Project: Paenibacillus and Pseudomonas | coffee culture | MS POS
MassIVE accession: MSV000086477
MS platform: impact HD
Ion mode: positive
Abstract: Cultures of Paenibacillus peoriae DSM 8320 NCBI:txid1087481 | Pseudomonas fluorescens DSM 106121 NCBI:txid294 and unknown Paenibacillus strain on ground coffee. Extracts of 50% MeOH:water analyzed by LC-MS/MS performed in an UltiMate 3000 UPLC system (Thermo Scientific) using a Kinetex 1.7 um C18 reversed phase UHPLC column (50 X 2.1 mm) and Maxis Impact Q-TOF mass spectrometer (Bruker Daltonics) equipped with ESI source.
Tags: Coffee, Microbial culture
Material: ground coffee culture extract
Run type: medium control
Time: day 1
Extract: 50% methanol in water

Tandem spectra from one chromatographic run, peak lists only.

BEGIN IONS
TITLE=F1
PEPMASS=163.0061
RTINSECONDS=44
79.0043 83
88.9911 999
89.9943 86
106.0210 63
116.9925 311
120.0399 83
122.0197 106
123.0274 92
134.0229 117
135.0068 345
136.0387 131
144.9930 63
145.0404 84
147.0312 62
147.9851 85
148.0407 203
149.0489 107
161.0383 471
END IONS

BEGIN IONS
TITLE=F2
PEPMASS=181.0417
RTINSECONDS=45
94.0192 279
108.0018 888
109.0077 337
110.0292 336
122.0197 954
123.0270 642
133.0135 296
133.0395 257
134.0207 485
136.0391 687
137.0424 276
138.0278 999
150.0190 275
152.0364 292
162.0586 401
164.0381 386
179.0921 313
181.0432 447
END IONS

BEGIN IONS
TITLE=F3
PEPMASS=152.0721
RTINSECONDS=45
80.9839 245
93.0096 144
95.9990 999
106.0221 185
107.0174 338
108.0016 109
109.0096 467
110.0169 462
117.0152 131
122.0208 287
124.0359 197
126.0157 97
134.0220 380
135.0298 220
139.0251 156
141.0065 156
150.0558 707
152.0721 368
END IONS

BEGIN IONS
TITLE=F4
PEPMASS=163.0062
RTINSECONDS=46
88.9913 999
89.9952 67
107.0072 69
116.9915 232
120.0385 66
122.0183 120
123.0269 77
131.0340 75
133.0141 77
133.0381 63
134.0210 102
135.0065 326
136.0379 107
146.0257 89
147.0327 122
148.0377 94
149.0474 73
161.0378 326
END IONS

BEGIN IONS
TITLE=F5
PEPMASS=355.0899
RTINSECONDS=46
116.9919 43
135.0064 155
144.9924 120
163.0061 999
164.0098 93
END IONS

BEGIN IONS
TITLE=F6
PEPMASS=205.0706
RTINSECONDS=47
91.0073 101
115.0125 187
117.0169 140
118.0240 999
119.0264 72
126.9994 90
130.0261 180
132.0424 319
134.0218 53
142.0289 233
143.0363 462
144.0447 428
146.0241 805
147.0288 83
159.0583 176
160.0429 67
170.0281 163
188.0415 160
END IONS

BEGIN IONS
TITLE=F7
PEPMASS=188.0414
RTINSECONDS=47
91.0073 178
109.0086 47
115.0126 373
116.0169 64
117.0168 291
118.0240 999
119.0288 54
133.0140 49
142.0286 244
143.0364 787
144.0442 389
146.0247 394
147.0317 48
155.0257 44
160.0787 77
170.0283 106
172.0445 86
188.0421 109
END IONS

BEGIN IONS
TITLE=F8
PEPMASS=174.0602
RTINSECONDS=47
80.9840 82
92.0034 34
93.0108 39
94.0190 43
106.0217 15
107.0297 179
115.0128 26
125.0075 91
130.0266 91
131.0343 123
132.0424 93
144.0447 504
145.0496 61
146.0605 87
174.0601 999
END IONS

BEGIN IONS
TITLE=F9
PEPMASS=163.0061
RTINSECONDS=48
88.9911 999
106.0216 72
109.0101 71
116.9925 354
118.0245 132
120.0396 92
122.0187 159
134.0217 116
135.0064 283
136.0379 143
145.0408 71
147.0325 89
147.9866 86
148.0402 129
148.9933 102
149.0481 107
161.0391 194
163.0095 89
END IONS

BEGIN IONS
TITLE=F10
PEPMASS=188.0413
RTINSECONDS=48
91.0075 249
115.0128 359
116.0174 57
117.0171 161
118.0244 999
119.0265 52
128.0095 54
132.0424 73
142.0291 313
143.0364 985
144.0443 399
146.0245 427
155.0264 72
160.0421 109
160.0782 57
170.0273 141
172.0442 66
188.0421 187
END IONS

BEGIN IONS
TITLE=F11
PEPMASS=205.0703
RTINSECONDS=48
91.0075 83
115.0127 192
117.0170 148
118.0242 999
119.0266 61
126.9997 255
130.0262 226
132.0421 338
142.0286 259
143.0364 512
144.0447 550
145.0463 56
146.0244 942
147.0287 89
159.0583 183
160.0411 54
170.0282 186
188.0405 123
END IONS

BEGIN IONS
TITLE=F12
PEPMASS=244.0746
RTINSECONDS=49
108.0012 872
109.0060 70
122.0200 224
123.0041 999
124.0083 72
126.0155 86
134.0217 71
141.0651 48
225.1350 38
244.0741 929
END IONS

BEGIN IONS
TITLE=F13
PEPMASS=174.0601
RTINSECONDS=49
80.9845 71
91.0072 21
92.0026 40
93.0114 30
94.0183 48
107.0298 192
115.0126 29
125.0073 90
130.0261 83
131.0346 126
132.0422 77
133.0146 23
144.0447 470
145.0491 55
146.0248 20
146.0602 82
148.0409 49
174.0601 999
END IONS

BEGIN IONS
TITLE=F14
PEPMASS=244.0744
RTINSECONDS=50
108.0012 865
109.0060 80
122.0201 183
123.0040 999
124.0072 78
126.0159 86
134.0227 63
244.0745 879
END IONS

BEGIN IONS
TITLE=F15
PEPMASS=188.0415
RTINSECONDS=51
91.0068 88
95.9980 111
115.0131 581
117.0156 254
118.0247 468
130.0263 115
132.0425 127
133.0165 140
141.0201 76
142.0278 300
143.0361 475
144.0443 386
146.0237 305
160.0425 418
160.0788 164
170.0280 345
172.0441 98
188.0409 999
END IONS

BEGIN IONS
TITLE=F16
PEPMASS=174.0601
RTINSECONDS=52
80.9844 73
92.0034 36
93.0104 35
94.0188 44
95.9989 19
107.0294 167
115.0126 22
120.0403 28
125.0077 101
130.0263 89
131.0337 131
132.0416 77
133.0141 20
144.0446 433
145.0488 50
146.0609 103
148.0398 44
174.0602 999
END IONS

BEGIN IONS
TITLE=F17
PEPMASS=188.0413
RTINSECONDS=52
91.0075 127
115.0131 441
117.0170 178
118.0239 346
132.0403 111
133.0154 150
134.0232 107
140.1054 86
142.0273 220
143.0371 303
144.0445 263
146.0244 181
147.0278 94
160.0428 547
160.0790 122
162.0579 96
170.0288 206
188.0415 999
END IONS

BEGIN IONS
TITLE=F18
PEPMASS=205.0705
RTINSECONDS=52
115.0119 293
118.0243 999
127.0001 291
130.0264 212
132.0413 399
133.0139 207
143.0368 387
144.0445 446
146.0243 902
146.0580 204
147.0307 204
148.0397 286
159.0600 227
160.0416 319
162.0585 296
170.0265 224
188.0411 308
205.0728 293
END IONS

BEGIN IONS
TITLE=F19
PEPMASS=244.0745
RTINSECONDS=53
108.0014 762
109.0061 72
122.0203 200
123.0042 999
124.0081 70
126.0146 58
134.0221 67
244.0746 812
END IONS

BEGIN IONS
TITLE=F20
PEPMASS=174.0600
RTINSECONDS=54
80.9844 98
92.0036 44
93.0116 35
94.0188 47
107.0297 168
115.0126 29
120.0399 50
125.0075 85
130.0270 97
131.0341 130
132.0415 87
134.0210 30
144.0448 460
145.0485 55
146.0609 51
148.0402 41
158.0256 23
174.0603 999
END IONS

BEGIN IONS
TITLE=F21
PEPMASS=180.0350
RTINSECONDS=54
88.9908 525
91.0085 167
107.0057 164
107.0301 299
108.0025 177
116.9932 537
120.0404 212
122.0193 219
123.0281 153
134.0222 280
135.0063 999
136.0394 228
138.0267 157
144.9921 325
150.0561 153
163.0067 643
178.0557 296
178.0919 246
END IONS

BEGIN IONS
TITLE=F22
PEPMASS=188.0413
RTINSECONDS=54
91.0081 162
115.0127 307
117.0180 166
118.0244 354
120.0041 141
128.0106 299
132.0421 143
133.0154 138
134.0234 139
140.1071 158
142.0281 254
143.0348 199
144.0454 270
146.0241 310
160.0431 454
160.0796 161
170.0289 166
188.0417 999
END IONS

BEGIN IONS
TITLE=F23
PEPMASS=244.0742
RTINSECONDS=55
84.0323 41
108.0012 837
109.0066 79
122.0196 196
123.0042 999
124.0082 70
126.0154 89
134.0217 86
244.0745 957
END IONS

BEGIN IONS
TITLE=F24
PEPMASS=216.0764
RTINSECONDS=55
91.0081 153
93.0233 165
95.9989 158
98.9307 146
103.0100 324
108.0007 123
116.9441 86
120.0405 174
121.0244 999
132.9201 225
142.9180 83
150.9339 318
158.0617 107
172.0438 129
174.0620 89
178.0196 110
190.0573 78
216.0773 657
END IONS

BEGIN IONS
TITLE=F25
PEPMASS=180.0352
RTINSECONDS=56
88.9910 576
107.0288 560
108.0013 240
108.0366 253
116.9924 640
120.0409 299
122.0191 579
132.0430 388
134.0213 376
135.0061 703
136.0374 342
137.0359 349
138.0286 312
144.9943 260
147.0332 289
163.0053 512
178.0578 316
178.0922 999
END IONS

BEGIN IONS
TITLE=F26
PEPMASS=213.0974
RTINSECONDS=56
91.0065 222
93.0216 202
103.0094 489
121.0256 938
122.0442 604
123.0513 987
126.0157 417
132.9217 277
135.0546 808
147.0554 713
149.0721 999
150.0775 191
150.9338 310
151.0517 219
152.0351 194
165.0708 202
177.0717 597
213.0975 214
END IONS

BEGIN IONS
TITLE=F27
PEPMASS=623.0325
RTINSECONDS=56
163.0063 89
289.9231 55
331.9383 97
333.9373 42
351.9464 75
393.9615 156
413.9681 126
415.9637 120
455.9786 113
475.9880 186
477.9830 307
540.0040 806
541.0098 75
558.0143 292
623.0328 999
END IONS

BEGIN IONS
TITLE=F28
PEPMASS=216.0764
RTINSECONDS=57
80.9845 71
91.0080 167
93.0232 264
95.9998 147
98.9307 113
103.0100 307
120.0400 123
121.0244 999
122.0263 92
132.9205 195
144.0451 77
148.0399 88
150.9344 207
158.0635 80
174.0605 92
178.0183 84
200.0416 72
216.0764 422
END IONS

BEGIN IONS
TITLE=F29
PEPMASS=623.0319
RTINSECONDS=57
163.0056 104
289.9268 48
331.9409 106
351.9467 72
353.9425 52
393.9583 173
413.9680 95
415.9642 112
455.9798 155
457.9775 61
475.9868 169
477.9842 300
540.0030 887
541.0034 80
558.0148 316
623.0323 999
END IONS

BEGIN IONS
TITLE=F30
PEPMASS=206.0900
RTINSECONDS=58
107.0296 320
118.0244 404
120.0396 133
127.0015 118
132.0425 260
133.0139 136
134.0220 662
143.0368 214
144.0452 223
146.0238 414
147.0312 136
148.0405 999
149.0460 200
160.0425 221
162.0583 219
188.0408 113
204.0740 378
206.0907 840
END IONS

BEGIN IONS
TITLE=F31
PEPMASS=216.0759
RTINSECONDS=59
93.0230 245
95.9995 272
98.9301 275
103.0107 477
116.9449 158
120.0404 190
121.0241 999
132.9203 395
134.9576 145
142.9173 144
147.0331 210
150.9346 392
162.0574 147
164.0393 184
172.0438 203
173.0507 146
178.0191 204
216.0768 748
END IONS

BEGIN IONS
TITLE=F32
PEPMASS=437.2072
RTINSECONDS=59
110.0289 848
141.0663 216
155.0578 108
156.0430 999
157.0468 93
163.0067 175
169.0648 79
181.0772 76
195.0609 306
204.0396 65
211.0810 585
212.0841 85
227.0885 92
278.1194 63
391.1966 71
434.1749 124
435.1699 83
437.2061 142
END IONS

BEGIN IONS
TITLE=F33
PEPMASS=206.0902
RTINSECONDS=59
107.0297 221
118.0241 333
120.0402 136
130.0261 122
132.0428 243
133.0140 117
134.0219 646
143.0357 200
144.0440 192
146.0249 373
148.0399 999
149.0464 233
150.0560 113
160.0421 215
162.0589 184
188.0423 132
204.0751 289
206.0905 735
END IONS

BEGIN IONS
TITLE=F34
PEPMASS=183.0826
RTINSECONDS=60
80.0000 113
80.9842 103
94.9679 120
107.0178 185
108.0250 630
109.0328 910
121.0366 556
122.0201 119
122.0429 209
124.0103 708
131.0227 151
132.0290 999
133.0362 240
135.0546 147
145.0403 194
147.0560 623
165.0697 226
181.0418 209
END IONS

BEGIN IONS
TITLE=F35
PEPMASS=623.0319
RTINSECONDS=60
163.0053 74
331.9400 64
351.9478 55
393.9594 170
413.9670 108
415.9638 123
455.9798 151
475.9846 188
477.9847 289
540.0026 811
541.0068 90
558.0132 274
623.0319 999
END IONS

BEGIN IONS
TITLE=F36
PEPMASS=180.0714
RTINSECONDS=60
107.0300 248
108.0019 190
109.0096 572
109.0321 222
110.0168 384
121.0348 235
122.0185 202
124.0109 680
132.0305 241
134.0216 587
136.0380 182
137.0341 166
146.0259 137
147.0557 222
160.0421 157
178.0540 299
178.0920 311
180.0711 999
END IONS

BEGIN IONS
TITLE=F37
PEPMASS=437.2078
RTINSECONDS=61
110.0287 715
111.0302 79
141.0655 216
155.0587 103
156.0430 999
157.0471 85
163.0060 138
169.0652 68
181.0767 66
195.0591 260
211.0814 580
212.0835 99
227.0909 119
260.0720 152
391.1984 74
434.1717 120
435.1552 81
437.2037 180
END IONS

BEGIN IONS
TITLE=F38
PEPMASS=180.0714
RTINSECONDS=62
107.0293 224
108.0005 192
108.0257 166
109.0090 410
109.0332 316
110.0166 229
121.0376 188
124.0109 999
132.0328 261
134.0223 670
136.0020 168
136.0383 203
137.0337 223
147.0325 159
147.0565 239
178.0544 212
178.0923 211
180.0721 692
END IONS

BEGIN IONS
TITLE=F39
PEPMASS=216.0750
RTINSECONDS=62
80.9844 352
91.0076 252
98.9304 500
103.0107 286
116.9449 261
120.0404 334
121.0254 856
122.0220 233
132.9200 683
144.0453 361
147.0323 242
150.9337 761
154.0311 224
162.0578 341
172.0445 311
200.0426 319
214.0592 231
216.0766 999
END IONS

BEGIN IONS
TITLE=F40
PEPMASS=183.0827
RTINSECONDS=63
96.0123 108
107.0166 189
108.0250 596
109.0333 725
110.0377 89
121.0353 563
122.0433 151
123.0514 80
124.0105 999
131.0210 150
132.0302 666
133.0369 198
135.0542 145
145.0394 377
146.0491 85
147.0561 557
165.0698 287
181.0413 324
END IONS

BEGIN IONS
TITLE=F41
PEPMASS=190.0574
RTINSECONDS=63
93.9825 63
111.9968 139
128.0105 58
132.0406 47
133.0136 123
134.0206 74
143.0360 52
144.0451 71
145.0399 54
146.0245 234
147.0320 187
148.0389 82
160.0415 68
162.0580 330
172.0437 68
188.0425 46
188.0760 51
190.0574 999
END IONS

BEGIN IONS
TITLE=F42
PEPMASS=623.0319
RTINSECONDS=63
289.9241 50
291.9175 40
331.9393 91
351.9458 81
353.9416 58
393.9591 177
413.9667 116
415.9641 112
455.9795 138
457.9766 41
475.9856 163
477.9829 325
540.0025 792
541.0041 81
558.0137 328
623.0323 999
END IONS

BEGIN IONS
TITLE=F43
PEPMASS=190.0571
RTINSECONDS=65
80.9835 43
108.0018 61
111.9976 47
117.0276 38
118.0239 45
120.0399 57
133.0149 92
134.0216 72
144.0447 54
146.0240 253
147.0318 180
148.0387 78
160.0413 95
162.0587 224
172.0444 44
188.0421 50
188.0778 42
190.0571 999
END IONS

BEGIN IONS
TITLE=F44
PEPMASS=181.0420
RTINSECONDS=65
84.0328 91
96.0104 140
98.9307 74
107.0175 90
108.0267 126
109.0337 165
110.0166 72
121.0350 352
122.0434 114
124.0111 999
132.0304 195
133.0383 250
134.0223 328
135.0527 77
137.0314 85
147.0566 157
165.0679 73
181.0414 306
END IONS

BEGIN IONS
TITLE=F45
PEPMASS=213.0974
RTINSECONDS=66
108.0251 107
121.0346 178
122.0434 343
123.0514 726
132.0297 111
132.9196 190
133.0360 137
134.0462 295
135.0534 949
139.0487 160
147.0562 631
149.0719 999
150.0552 105
150.9342 125
151.0516 171
159.0572 135
177.0710 522
195.0866 111
END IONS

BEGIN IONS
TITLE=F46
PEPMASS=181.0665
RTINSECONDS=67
94.0180 53
107.0179 54
108.0248 88
109.0328 156
118.0237 50
121.0358 875
122.0196 64
122.0432 231
123.0268 45
124.0113 253
132.0295 67
133.0380 999
134.0214 153
134.0399 65
135.0530 134
136.0378 47
145.0402 57
150.0428 46
END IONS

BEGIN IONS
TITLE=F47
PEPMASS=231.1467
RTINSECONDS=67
72.0290 62
86.0487 34
116.0261 43
120.0404 51
132.0415 35
137.0211 50
146.0603 135
154.0291 34
160.0418 34
172.0430 89
187.0586 35
188.0415 41
200.0425 364
201.0456 47
214.0603 32
215.0683 999
216.0711 132
229.1102 36
END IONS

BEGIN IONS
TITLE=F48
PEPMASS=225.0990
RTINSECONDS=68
133.0364 532
134.0469 365
135.0538 719
136.0384 209
147.0562 794
148.0597 205
150.0553 221
151.0549 249
159.0573 656
161.0742 999
163.0536 232
164.0429 200
165.0701 274
177.0714 285
178.0556 214
189.0726 369
207.0877 279
225.1013 243
END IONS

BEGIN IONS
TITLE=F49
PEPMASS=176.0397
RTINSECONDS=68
80.0002 142
80.9844 269
95.9981 108
107.0299 117
108.0014 371
126.0156 162
130.0260 193
131.0338 273
132.0425 132
133.0140 573
134.0212 145
144.0447 265
146.0246 249
146.0596 124
147.0310 100
148.0396 354
174.0597 999
176.0405 277
END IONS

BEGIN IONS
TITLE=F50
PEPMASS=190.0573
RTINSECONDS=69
108.0021 134
109.0087 59
110.0167 92
117.0185 65
120.0408 68
122.0202 108
132.0431 68
133.0141 90
134.0216 96
144.0447 92
146.0248 288
147.0315 145
148.0388 88
160.0420 95
162.0581 146
188.0394 94
188.0763 85
190.0574 999
END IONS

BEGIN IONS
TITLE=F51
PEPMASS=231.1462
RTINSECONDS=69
72.0280 79
86.0479 44
116.0285 41
120.0398 42
123.0037 63
137.0225 54
144.0441 58
146.0601 143
160.0419 47
172.0423 95
185.0774 78
187.0651 38
188.0405 68
200.0427 326
214.0601 81
215.0681 999
216.0723 153
229.1096 43
END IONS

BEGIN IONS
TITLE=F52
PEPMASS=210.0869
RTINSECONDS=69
95.9991 491
107.0288 230
108.0375 240
122.0200 215
123.0296 212
124.0374 229
128.0317 536
136.0384 235
147.0552 280
148.0391 274
149.0736 324
150.0193 299
150.0568 425
152.0354 223
164.0371 359
164.0732 621
208.0700 302
210.0860 999
END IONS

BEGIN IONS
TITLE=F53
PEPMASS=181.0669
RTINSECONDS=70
107.0170 44
108.0254 57
109.0325 44
121.0356 749
122.0430 219
125.0309 39
133.0378 999
134.0418 60
135.0537 155
145.0402 53
150.0435 47
163.0543 43
END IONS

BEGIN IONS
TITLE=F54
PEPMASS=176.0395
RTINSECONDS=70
80.0002 107
80.9844 224
106.0206 75
107.0292 81
108.0010 250
130.0272 198
131.0340 264
133.0145 406
134.0206 100
144.0441 329
146.0242 102
146.0607 164
147.0331 90
148.0408 299
158.0278 101
173.0510 99
174.0601 999
176.0395 234
END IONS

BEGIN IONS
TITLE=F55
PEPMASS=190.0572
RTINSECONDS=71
80.9846 143
94.0186 104
110.0180 110
118.0243 92
120.0392 97
122.0208 171
132.0410 93
133.0142 130
134.0197 103
144.0448 139
146.0247 280
147.0321 317
148.0400 108
160.0417 173
162.0577 304
188.0433 138
188.0737 77
190.0571 999
END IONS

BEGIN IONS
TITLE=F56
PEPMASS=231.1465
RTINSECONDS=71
72.0297 52
86.0481 43
120.0415 48
123.0044 46
134.0218 45
137.0234 52
141.0662 47
146.0605 115
154.0300 57
172.0458 70
185.0779 62
186.0604 56
187.0638 57
200.0429 404
201.0439 50
214.0619 74
215.0688 999
216.0715 200
END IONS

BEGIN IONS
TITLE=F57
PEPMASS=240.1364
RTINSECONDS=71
83.9962 199
96.0349 216
98.0513 211
98.9305 502
108.0006 304
116.9453 240
122.0205 228
123.0038 203
135.0064 494
144.9924 317
150.0557 253
152.0674 213
152.9503 243
163.0056 999
164.0358 187
170.9653 384
188.9773 395
240.1362 702
END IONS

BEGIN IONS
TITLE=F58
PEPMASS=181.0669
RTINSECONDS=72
107.0172 46
108.0250 67
109.0323 72
121.0356 956
122.0431 258
125.0320 36
133.0379 999
134.0422 81
135.0537 228
145.0407 43
150.0443 34
163.0542 43
END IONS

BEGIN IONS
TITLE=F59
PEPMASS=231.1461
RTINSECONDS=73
91.0069 45
109.0086 36
120.0405 48
123.0037 54
132.0410 46
134.0226 65
137.0220 55
144.0453 46
146.0611 66
160.0446 57
172.0454 110
185.0765 44
186.0608 44
200.0424 391
201.0457 95
214.0610 50
215.0682 999
216.0716 164
END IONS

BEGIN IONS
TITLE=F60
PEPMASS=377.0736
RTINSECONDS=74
110.0272 141
116.9927 108
123.0054 155
135.0060 191
137.0236 95
138.0290 183
144.9897 118
163.0065 810
164.0091 215
165.0221 114
168.0519 135
181.0674 109
195.0589 999
202.0598 101
212.0834 94
215.0233 111
221.0766 278
375.1494 292
END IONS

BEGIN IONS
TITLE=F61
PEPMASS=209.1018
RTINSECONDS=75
80.9847 222
95.9988 887
107.0294 169
117.0178 171
122.0199 272
125.0327 212
144.0436 221
146.0234 310
148.0054 175
149.0746 163
159.0342 650
160.0415 999
161.0451 177
162.0577 223
164.0380 183
164.0744 208
190.0572 577
209.1039 293
END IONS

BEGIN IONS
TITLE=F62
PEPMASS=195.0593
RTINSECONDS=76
83.0117 65
108.9975 35
110.0286 247
123.0024 126
138.0290 999
139.0318 55
195.0597 287
END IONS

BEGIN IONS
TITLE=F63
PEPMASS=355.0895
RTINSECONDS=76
116.9923 38
135.0064 145
144.9924 117
163.0061 999
164.0095 87
END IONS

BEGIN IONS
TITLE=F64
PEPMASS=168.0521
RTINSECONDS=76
95.0020 232
109.0081 69
110.0176 183
111.0228 82
121.0333 120
122.0210 151
122.0540 71
123.0265 78
124.0365 379
125.0021 392
125.0374 71
126.0162 90
127.0012 102
133.0130 102
138.0174 123
140.0345 142
148.0401 999
166.0545 340
END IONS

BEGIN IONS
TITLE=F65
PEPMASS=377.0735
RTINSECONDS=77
86.0490 126
95.9983 106
110.0275 202
120.0420 120
123.0030 133
135.0069 272
138.0304 178
144.9916 178
163.0066 999
164.0097 207
165.0208 189
168.0508 132
195.0594 773
196.0610 127
221.0777 254
249.0784 107
375.1412 172
375.1890 152
END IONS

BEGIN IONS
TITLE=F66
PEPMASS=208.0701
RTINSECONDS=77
95.9989 330
107.0311 196
117.0166 203
122.0204 172
125.0326 169
134.0221 308
144.0448 180
146.0248 263
148.0032 182
148.0402 390
150.0569 261
159.0343 450
160.0421 999
162.0577 174
164.0748 197
190.0568 629
206.0900 272
208.0706 227
END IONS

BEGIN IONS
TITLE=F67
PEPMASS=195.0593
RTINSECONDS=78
83.0115 68
108.9962 34
110.0285 244
123.0027 125
138.0289 999
139.0317 63
195.0593 286
END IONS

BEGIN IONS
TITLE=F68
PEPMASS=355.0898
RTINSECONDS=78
116.9920 36
135.0062 139
144.9926 114
163.0059 999
164.0094 93
END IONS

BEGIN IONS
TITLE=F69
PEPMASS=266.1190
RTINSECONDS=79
95.9987 61
116.9921 44
135.0060 135
144.9923 112
163.0059 917
164.0097 87
207.0388 999
208.0424 95
221.1033 33
END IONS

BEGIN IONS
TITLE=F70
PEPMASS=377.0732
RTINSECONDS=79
95.9981 151
123.0075 213
135.0070 283
144.9900 149
163.0066 999
164.0112 166
165.0210 272
168.0532 144
195.0595 732
196.0619 161
221.0786 208
230.9915 138
257.0117 167
292.9684 114
316.1052 121
374.1515 118
375.1498 261
377.0733 161
END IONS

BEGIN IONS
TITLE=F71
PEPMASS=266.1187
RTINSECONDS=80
95.9981 31
116.9923 55
135.0064 155
144.9921 117
163.0062 997
164.0091 80
207.0384 999
208.0419 109
221.1033 32
END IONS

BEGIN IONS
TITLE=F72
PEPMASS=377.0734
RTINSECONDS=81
110.0277 235
120.0396 188
123.0040 223
135.0070 247
138.0288 159
139.0005 156
144.9920 262
163.0067 999
164.0092 119
165.0264 128
189.0258 141
195.0598 994
218.0868 134
221.0784 172
316.1088 142
374.1790 172
375.1465 328
377.0731 192
END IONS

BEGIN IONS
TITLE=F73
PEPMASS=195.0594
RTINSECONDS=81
83.0116 62
108.9970 40
110.0286 258
123.0027 134
138.0290 999
139.0320 58
195.0596 294
END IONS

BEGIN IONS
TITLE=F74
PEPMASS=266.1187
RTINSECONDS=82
95.9986 31
116.9923 46
135.0061 150
144.9925 126
163.0061 999
164.0096 99
207.0386 932
208.0421 94
END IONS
